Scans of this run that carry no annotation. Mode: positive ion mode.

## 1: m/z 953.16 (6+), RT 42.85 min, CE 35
strong (>30%): 914.5035 1018.2811 1038.1279
medium (5-30%): 892.2556 983.6063 987.7518 991.7190 1011.4045 1097.3267 1959.8785 1973.9674 1981.1335 1982.3000 1989.0170

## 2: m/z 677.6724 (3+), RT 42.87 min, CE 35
strong (>30%): 499.4804 844.7161
medium (5-30%): 549.0887 605.5958 666.4631 722.6441 796.0978 845.5892 901.7849 964.1953 1017.5193 1034.3768 1985.2543 1998.5096

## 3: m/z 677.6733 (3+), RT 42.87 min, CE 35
strong (>30%): 499.4933 844.7659
medium (5-30%): 548.9848 563.4896 601.6367 605.4523 666.1872 722.4743 901.8052 964.3577 1017.4366 1034.3969 1983.6667 1993.7462

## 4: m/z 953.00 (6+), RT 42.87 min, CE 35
strong (>30%): 914.4340 1018.2663 1038.0161
medium (5-30%): 892.2715 922.3510 983.6088 991.5085 1014.5352 1919.3773 1954.3253 1959.8593 1976.5963 1990.8014 1998.6488

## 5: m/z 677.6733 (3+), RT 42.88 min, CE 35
strong (>30%): 499.5721 844.8640
medium (5-30%): 549.0085 601.6893 605.4100 666.4556 722.7689 845.7213 901.5564 902.1589 1017.5001 1034.4736 1956.8743 1990.8251

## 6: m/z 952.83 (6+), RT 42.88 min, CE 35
strong (>30%): 914.3255 922.4473 983.6877 1018.1269 1037.9802 1917.9447 1920.9093 1993.3932 1994.6315
medium (5-30%): 892.0714 895.6474 968.0565 1160.2432 1965.9612

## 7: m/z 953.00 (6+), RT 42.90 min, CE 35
strong (>30%): 914.3992 1018.2427 1038.0715 1993.0104
medium (5-30%): 892.0141 911.2535 922.3297 983.6132 991.7374 1209.7334 1214.1414 1969.0067 1976.4508 1981.3033

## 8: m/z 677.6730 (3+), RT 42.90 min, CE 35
strong (>30%): 499.5317 844.8174 1973.8162
medium (5-30%): 549.0744 601.5142 605.6562 666.3990 845.7195 901.5190 902.2573 1034.4128 1962.2516 1980.3724 1999.4342

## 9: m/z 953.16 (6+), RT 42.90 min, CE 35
strong (>30%): 914.5406 1018.2883 1038.1564
medium (5-30%): 892.2589 911.3271 922.4704 983.5601 991.7629 1014.9553 1050.4189 1097.0703 1213.9709 1915.6233 1963.6349

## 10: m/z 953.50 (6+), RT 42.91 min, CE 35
strong (>30%): 914.5800 1018.4119
medium (5-30%): 872.5567 892.2977 911.2614 912.3522 922.5424 991.8237 1038.4128 1057.9780 1097.3057 1958.1702 1970.8595 1990.6438

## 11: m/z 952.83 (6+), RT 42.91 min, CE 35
strong (>30%): 914.3553 1018.1293 1037.9159
medium (5-30%): 872.5511 892.2957 911.1498 922.4080 967.5832 983.7486 991.6768 1933.3385 1968.7664 1974.2253 1999.0935

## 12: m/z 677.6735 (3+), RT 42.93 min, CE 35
strong (>30%): 499.5224 844.7840
medium (5-30%): 549.0863 601.6987 605.6857 666.6541 845.5500 901.7769 902.7390 964.2702 1017.4177 1034.4332 1886.7032 1979.4252

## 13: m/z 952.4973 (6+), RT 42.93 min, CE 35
strong (>30%): 914.4366 1018.3138 1038.0815
medium (5-30%): 607.1916 872.4969 892.2828 922.4661 983.5104 992.0176 1014.7520 1050.5018 1096.9879 1886.8484 1987.5165

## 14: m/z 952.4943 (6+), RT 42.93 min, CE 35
strong (>30%): 914.5138 922.4814 983.6944 1018.1470 1037.9473 1901.6578 1909.6517 1981.1521 1982.5526 1983.4130 1990.3212 1996.1971
medium (5-30%): 1014.5703 1096.9404

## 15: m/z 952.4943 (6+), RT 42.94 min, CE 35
strong (>30%): 914.4837 922.4271 983.5593 1018.3203 1037.9980 1991.7742
medium (5-30%): 872.3788 895.6502 903.9086 911.7579 1097.0232 1963.3367 1970.7975 1980.8456

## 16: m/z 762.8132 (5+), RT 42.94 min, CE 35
strong (>30%): 912.3194
medium (5-30%): 730.1390 751.0284 852.1057 880.1684 950.4648 1007.2710 1889.1051 1969.5980 1982.9821 1993.4871 1994.5753
weak (<5%): 787.7007 953.8452

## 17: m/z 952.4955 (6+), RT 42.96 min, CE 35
strong (>30%): 914.5878 1018.4067 1038.1985 1991.8635
medium (5-30%): 872.6060 892.4205 911.3817 922.4111 983.6321 991.7222 1097.2720 1954.4109 1959.4432 1997.7848

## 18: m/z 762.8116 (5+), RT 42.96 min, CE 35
strong (>30%): 912.3264
medium (5-30%): 729.9383 751.5526 851.9910 880.2682 900.3259 907.9047 911.5071 1935.0648 1939.5961 1964.8435 1974.6525 1998.1633 1998.8199

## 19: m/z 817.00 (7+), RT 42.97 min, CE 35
strong (>30%): 1979.0538
medium (5-30%): 789.9508 795.5748 892.6127 924.9096 930.6457 1862.9083 1920.2272 1923.4001 1947.9855 1958.7795 1967.6023 1990.8390 1995.9410

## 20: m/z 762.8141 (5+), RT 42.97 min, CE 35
strong (>30%): 1962.1102 1978.8175 1987.3752
medium (5-30%): 850.2311 912.3794 1795.7928 1805.5775 1932.5399 1948.3136 1960.5939 1965.8219 1970.5793 1971.8290 1984.5120

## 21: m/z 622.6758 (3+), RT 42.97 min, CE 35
strong (>30%): 727.9941 728.6440 784.7072 820.2615
medium (5-30%): 299.2153 367.3054 384.2908 395.0726 412.2391 610.9888 785.5043 821.1086 876.9523 877.7507

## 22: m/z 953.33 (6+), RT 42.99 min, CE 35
strong (>30%): 914.5877 1018.3569 1038.2408
medium (5-30%): 872.4855 892.4653 895.8388 911.8039 922.3743 927.9421 967.9843 983.5236 991.9438 1944.6370 1996.5148

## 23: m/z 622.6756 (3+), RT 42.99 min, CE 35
strong (>30%): 727.9977 728.6387 820.0339 820.7108
medium (5-30%): 299.1485 367.3672 384.2170 395.1808 412.1127 611.1613 784.7163 785.6459 877.3093
weak (<5%): 228.0235

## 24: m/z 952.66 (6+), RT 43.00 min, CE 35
strong (>30%): 1018.0503 1978.3600 1985.6355
medium (5-30%): 892.1479 909.3591 922.3336 983.5274 1803.9874 1917.4402 1927.0634 1941.1399 1971.7035 1975.3922 1995.9584

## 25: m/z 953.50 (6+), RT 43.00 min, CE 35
strong (>30%): 914.7136 1018.4584 1038.2942
medium (5-30%): 892.4160 914.1014 922.5186 983.6060 991.8093 1014.9540 1097.4067 1213.9819 1942.7810 1969.4432 1979.7579

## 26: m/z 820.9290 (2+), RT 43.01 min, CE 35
strong (>30%): 770.5286 800.4435 871.5114 984.3870
medium (5-30%): 651.0936 657.3797 753.4268 873.4631 921.8625 935.2930 935.9714 942.2941 985.6323 1199.3992

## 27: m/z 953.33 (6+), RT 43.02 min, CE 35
strong (>30%): 914.5473 1018.3578 1038.2256 1998.9838
medium (5-30%): 872.4717 912.2308 922.5917 968.0236 983.5931 991.8953 1097.0386 1214.4291 1995.1771 1997.7711

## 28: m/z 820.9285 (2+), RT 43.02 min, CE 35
strong (>30%): 605.1929 690.9998 747.3835 758.0106 763.2827 777.9598 796.9556 831.9949 840.2849 903.9324 906.1519 969.5017 1051.6191 1076.2072

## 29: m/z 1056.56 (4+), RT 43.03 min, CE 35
strong (>30%): 793.0508 921.8164 1010.5735 1015.1449 1189.0098 1287.7158 1315.4963 1321.4132 1359.0873 1933.2521
medium (5-30%): 982.3633 986.6797 1956.0291 1991.2043

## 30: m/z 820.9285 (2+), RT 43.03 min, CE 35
strong (>30%): 753.3855 770.3731 871.5198 984.4897 1199.6443
medium (5-30%): 442.2844 657.3676 720.0037 776.4188 872.5917 928.8262 950.4475 1041.6989 1181.5469

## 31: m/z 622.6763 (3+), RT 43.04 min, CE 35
strong (>30%): 728.2271 820.7288
medium (5-30%): 299.2083 412.2293 729.0908 784.7320 819.9826 877.2275
weak (<5%): 228.0400 367.2543 384.3049 395.1346 611.1390 785.5372

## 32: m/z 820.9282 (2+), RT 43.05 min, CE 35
strong (>30%): 584.7579 612.8951 730.3188 741.9747 748.1061 762.8908 789.1909 804.7136 867.6906 872.9152 932.6066 968.7599 973.3342 995.7129

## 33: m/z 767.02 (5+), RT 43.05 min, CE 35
strong (>30%): 1988.9117
medium (5-30%): 1921.6283 1949.5369 1995.9944
weak (<5%): 902.6661 1899.2621 1908.1163 1938.6349 1976.2028 1981.0739 1985.4462

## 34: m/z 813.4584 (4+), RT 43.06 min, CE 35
strong (>30%): 780.6960 1978.0061 1984.0367 1989.3704 1994.4934
medium (5-30%): 752.3378 1840.3483 1869.3372 1898.4221 1908.7416 1936.9446 1968.1843 1980.3544 1999.9276

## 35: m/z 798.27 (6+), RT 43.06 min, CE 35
strong (>30%): 582.9944 620.8502 647.1005 650.6927 860.7947 873.8553 916.2095 945.7359 965.2184 975.5307 1009.4570 1013.3931 1950.2883 1995.3058

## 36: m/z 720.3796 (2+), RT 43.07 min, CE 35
strong (>30%): 655.2334 703.1529 711.4915 1194.5928
medium (5-30%): 524.4338 589.0898 598.2466 646.2936 664.0880 697.7537 809.5800 872.5000 1047.6372 1195.6523

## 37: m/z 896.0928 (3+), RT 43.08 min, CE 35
strong (>30%): 554.3643 884.4889 939.4577 1010.3372 1058.3628 1067.3130 1212.8430 1880.0642 1970.0541 1985.5265 1989.2518
medium (5-30%): 874.7672 1040.4617 1977.0129

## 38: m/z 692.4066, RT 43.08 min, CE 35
strong (>30%): 675.2848
weak (<5%): 587.2947 631.4455 638.5089 642.5016 650.6236 656.6348

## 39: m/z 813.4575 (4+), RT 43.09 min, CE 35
strong (>30%): 1744.5258 1874.6737 1939.4279 1976.7479 1982.5999
medium (5-30%): 756.0999 1899.2889 1910.8376 1954.0873 1962.3878 1965.5145 1974.6427 1987.8333 1990.4241

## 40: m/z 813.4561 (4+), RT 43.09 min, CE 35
strong (>30%): 780.8343 1003.1826 1980.1271 1991.7932 1999.7605
medium (5-30%): 797.7227 954.2888 1891.7013 1920.4230 1946.9169 1961.4130 1972.8395 1982.9982 1995.7557

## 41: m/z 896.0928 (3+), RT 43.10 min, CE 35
strong (>30%): 823.9218 874.4293 884.2651 939.4473 943.6931 1010.0491 1058.6716 1067.1003 1212.7385 1927.3690 1943.8792 1945.0750 1952.8524 1958.7982

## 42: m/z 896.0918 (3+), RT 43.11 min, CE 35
strong (>30%): 939.2801 1212.8130 1942.8459
medium (5-30%): 783.4079 866.2117 875.0656 884.6483 952.6784 1010.1634 1058.3402 1067.0630 1067.7166 1955.0707 1970.1042

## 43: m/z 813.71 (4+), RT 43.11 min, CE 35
strong (>30%): 780.7917 1003.0571 1917.0963 1937.9706 1943.9080 1962.7997 1965.6937 1975.1542 1980.1359
medium (5-30%): 1939.0764 1940.4207 1964.4347 1986.1936 1987.1395

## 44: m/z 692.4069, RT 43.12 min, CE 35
strong (>30%): 675.2786
weak (<5%): 587.3771 631.3393 638.1971 651.0478 656.5325

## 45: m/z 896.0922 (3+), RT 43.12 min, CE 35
strong (>30%): 1977.7213 1999.4791
medium (5-30%): 554.3958 783.3734 884.7120 939.5202 952.7661 1067.1191 1212.8606 1945.4939 1957.9562 1970.7424 1973.2292 1975.7101

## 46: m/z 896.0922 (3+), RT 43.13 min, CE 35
strong (>30%): 554.3434 783.3682 884.3914 1067.0253 1212.6167 1834.4182 1911.7169 1988.1305 1993.5861
medium (5-30%): 939.4136 1010.0198 1040.5427 1875.0867 1975.8038

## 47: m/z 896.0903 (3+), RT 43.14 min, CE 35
strong (>30%): 554.4545 783.3909 865.5673 874.6776 884.4941 939.5330 943.7078 952.6347 1010.2803 1040.5282 1067.2456 1212.8635 1995.9879
medium (5-30%): 1994.4031

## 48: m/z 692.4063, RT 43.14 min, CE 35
strong (>30%): 675.3443
weak (<5%): 631.3616 638.1451 657.1636

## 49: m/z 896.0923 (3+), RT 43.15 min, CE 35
strong (>30%): 554.4269 783.4128 865.4487 874.7543 939.4576 943.8151 952.5029 1010.1262 1058.2837 1067.2424 1212.5583 1213.3116 1791.3585 1977.7599

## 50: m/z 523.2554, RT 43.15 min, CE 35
strong (>30%): 263.1077 408.1841
medium (5-30%): 245.0784 261.1254 360.2789
weak (<5%): 233.0743 426.2222 505.2796

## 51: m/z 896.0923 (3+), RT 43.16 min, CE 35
strong (>30%): 554.3773 668.3603 783.4495 823.9692 865.4431 874.4847 939.4180 952.5066 1010.1202 1040.2965 1067.1492 1143.9717 1212.7185 1864.7035

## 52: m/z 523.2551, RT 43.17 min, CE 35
strong (>30%): 263.1139 408.1873
medium (5-30%): 245.0458 261.1678
weak (<5%): 233.1202 360.0682 426.1794

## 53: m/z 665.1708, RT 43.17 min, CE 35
strong (>30%): 255.1566
medium (5-30%): 503.1795
weak (<5%): 302.7290 565.3895 626.8878 647.2695

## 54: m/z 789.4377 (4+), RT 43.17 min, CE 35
strong (>30%): 743.2935 763.0659 850.3936 928.7560 953.6664 1926.0896 1999.5970
medium (5-30%): 607.4196 803.4750 883.5568 929.5774 1937.8749 1979.3391 1998.0646

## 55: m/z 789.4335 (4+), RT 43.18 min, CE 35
strong (>30%): 762.9245 850.3817 1967.8353 1990.9994
medium (5-30%): 607.3804 736.4064 743.0013 763.8344 883.3073 887.7137 928.5030 953.4072 1982.4255 1998.2325

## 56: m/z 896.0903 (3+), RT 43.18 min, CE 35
strong (>30%): 554.3250 783.4792 865.6968 874.7684 884.6439 939.4424 943.8475 1067.2896 1212.8816
medium (5-30%): 952.7246 1010.1490 1058.4153 1213.7021 1999.3816

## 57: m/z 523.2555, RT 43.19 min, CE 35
strong (>30%): 408.2325
medium (5-30%): 245.0966 261.1253 263.1561 360.1898
weak (<5%): 233.0596 426.1157 505.4861

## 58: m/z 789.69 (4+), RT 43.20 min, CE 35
strong (>30%): 743.1685 762.9174 850.3403 883.3410 928.6121 1934.8766 1959.7592 1974.5325
medium (5-30%): 607.3069 763.6517 856.2675 887.9662 953.2468 953.8896

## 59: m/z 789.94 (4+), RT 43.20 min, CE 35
strong (>30%): 763.1768 850.4678 883.5211
medium (5-30%): 508.2676 607.2669 736.7289 743.1391 888.1291 916.3362 928.7111 1800.5999 1889.5316 1972.7748 1995.1874

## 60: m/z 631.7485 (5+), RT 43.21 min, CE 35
strong (>30%): 638.1860 662.9417
medium (5-30%): 508.2431 589.5464 607.2838 656.2109 658.5513 687.3617 818.0192 1966.6179 1994.8939 1998.1803
weak (<5%): 608.3940 688.0099

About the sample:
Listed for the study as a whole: food metagenome, blank sample
Acquired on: LTQ-FT (Thermo Fisher Scientific)
Run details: organism: food metagenome; food: Pork hum
Dataset: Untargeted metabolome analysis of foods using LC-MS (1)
